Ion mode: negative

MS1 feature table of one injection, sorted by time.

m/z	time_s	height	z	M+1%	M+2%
141.869	619	1.1e1	-	-	-
173.875	620	1.1e1	-	-	-
136.881	620	7.1e0	-	-	-
128.923	620	3.0e0	-	-	-
134.985	620	9.1e0	-	-	-
189.860	620	6.1e0	-	-	-
206.971	621	1.9e1	-	-	-
103.922	621	1.5e1	-	-	-
199.803	621	8.6e0	-	-	-
123.901	621	8.1e0	-	-	-
649.297	621	7.1e0	-	-	-
197.810	621	1.7e1	-	-	-
144.921	621	1.4e1	-	-	-
195.812	621	1.3e1	-	-	-
153.874	621	9.5e0	-	-	-
775.292	621	5.1e0	-	-	-
485.277	622	3.6e1	1	36	-
207.832	622	9.6e0	-	-	-
117.928	623	3.5e1	-	-	-
199.851	623	1.5e1	-	-	-
216.854	623	1.2e1	-	-	-
101.942	623	9.1e0	-	-	-
126.878	623	4.1e0	-	-	-
183.015	623	1.5e1	-	-	-
146.935	624	2.0e1	-	-	-
128.925	624	4.1e0	-	-	-
144.917	624	2.3e1	-	-	-
114.935	624	1.6e1	-	-	-
160.844	625	1.6e1	-	-	-
122.895	625	9.0e0	-	-	-
100.934	626	3.4e1	-	-	-
127.870	626	1.9e1	-	-	-
153.871	626	8.1e0	-	-	-
127.926	626	5.1e0	-	-	-
173.871	627	2.1e1	-	-	-
722.353	627	2.0e1	-	-	-
218.873	627	1.0e1	-	-	-
142.940	627	4.1e0	-	-	-
146.939	627	1.5e1	-	-	-
161.862	627	1.4e1	-	-	-
502.284	627	9.1e0	-	-	-
134.895	628	2.6e1	-	-	-
118.993	628	1.0e1	-	-	-
103.915	628	1.2e1	-	-	-
190.924	629	1.0e1	-	-	-
135.902	630	1.3e1	-	-	-
216.855	630	1.0e1	-	-	-
217.860	631	9.1e0	-	-	-
112.987	631	7.1e0	-	-	-
125.874	632	3.6e1	-	-	-
134.987	632	1.1e1	-	-	-
178.978	632	1.1e1	-	-	-
182.857	632	5.1e0	-	-	-
485.305	632	9.0e0	-	-	-
118.990	632	7.9e0	-	-	-
172.829	632	6.8e0	-	-	-
178.971	633	7.1e0	-	-	-
127.870	633	2.3e1	-	-	-
418.974	633	1.5e1	-	-	-
405.271	633	1.3e1	-	-	-
170.835	633	1.0e1	-	-	-
183.012	634	1.0e1	-	-	-
125.927	635	2.0e1	-	-	-
173.874	635	1.4e1	-	-	-
775.281	635	8.1e0	-	-	-
134.989	635	7.5e0	-	-	-
165.851	635	5.1e0	-	-	-
134.892	636	2.6e1	-	-	-
162.837	636	1.2e1	-	-	-
102.950	636	3.3e1	-	-	-
217.866	636	1.1e1	-	-	-
117.928	637	3.5e1	-	-	-
676.363	637	3.0e1	-	-	-
103.918	637	1.1e1	-	-	-
197.810	638	1.6e1	-	-	-
173.869	638	1.5e1	-	-	-
135.902	638	1.3e1	-	-	-
101.934	638	1.1e1	-	-	-
141.868	639	1.0e1	-	-	-
114.934	639	1.7e1	-	-	-
162.981	640	9.8e0	-	-	-
229.018	640	4.1e0	-	-	-
134.894	641	2.6e1	-	-	-
127.868	641	1.6e1	-	-	-
144.922	641	1.7e1	-	-	-
215.862	641	6.1e0	-	-	-
197.864	641	6.1e0	-	-	-
200.856	642	1.4e1	-	-	-
207.834	642	9.1e0	-	-	-
125.929	642	2.2e1	-	-	-
199.855	642	1.4e1	-	-	-
216.857	642	1.2e1	-	-	-
187.851	642	1.2e1	-	-	-
136.893	643	1.9e1	-	-	-
178.974	643	1.0e1	-	-	-
101.928	643	9.1e0	-	-	-
157.862	643	7.1e0	-	-	-
145.929	643	1.8e1	-	-	-
137.893	644	3.0e0	-	-	-
162.839	645	1.7e1	-	-	-
